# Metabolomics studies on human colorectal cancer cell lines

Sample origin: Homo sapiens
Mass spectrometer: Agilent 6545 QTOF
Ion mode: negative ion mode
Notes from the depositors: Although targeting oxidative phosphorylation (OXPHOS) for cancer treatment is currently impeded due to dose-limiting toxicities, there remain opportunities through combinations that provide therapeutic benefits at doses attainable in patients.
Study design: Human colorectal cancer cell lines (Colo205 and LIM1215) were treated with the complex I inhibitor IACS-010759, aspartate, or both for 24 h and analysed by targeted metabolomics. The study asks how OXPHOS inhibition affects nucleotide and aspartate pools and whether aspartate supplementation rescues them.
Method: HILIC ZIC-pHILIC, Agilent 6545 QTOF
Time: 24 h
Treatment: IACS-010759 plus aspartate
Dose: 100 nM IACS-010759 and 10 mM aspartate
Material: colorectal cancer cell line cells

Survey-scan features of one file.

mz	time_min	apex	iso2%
958.968	15.76	7.1e3	-
257.818	15.76	6.1e3	-
212.931	15.76	5.3e3	-
366.886	15.76	4.3e3	-
394.997	15.76	4.1e3	-
268.920	15.76	3.0e3	-
134.865	15.77	8.5e3	-
132.867	15.77	7.5e3	-
154.037	15.77	6.6e3	-
168.851	15.77	5.4e3	-
311.910	15.77	2.5e3	-
195.827	15.77	2.2e3	-
287.910	15.78	9.8e3	-
78.930	15.78	4.8e3	-
257.937	15.78	4.8e3	-
234.939	15.78	4.7e3	-
132.882	15.78	3.4e3	-
270.897	15.78	3.4e3	-
483.731	15.78	2.5e3	-
171.848	15.78	2.2e3	-
234.923	15.79	8.1e3	-
80.928	15.79	6.2e3	-
197.807	15.79	5.2e3	-
434.121	15.79	3.9e3	-
288.994	15.79	3.7e3	-
331.000	15.79	2.9e3	-
253.015	15.79	2.9e3	-
214.931	15.79	2.8e3	-
160.842	15.79	2.5e3	-
118.899	15.80	4.5e3	-
159.044	15.80	3.1e3	-
98.966	15.80	2.4e3	-
170.848	15.81	8.7e3	-
364.888	15.83	6.9e3	-
346.076	15.83	6.4e3	-
430.972	15.83	3.6e3	-
290.088	15.83	3.1e3	-
251.030	15.83	2.5e3	-
290.069	15.85	5.9e3	-
560.899	15.85	3.8e3	-
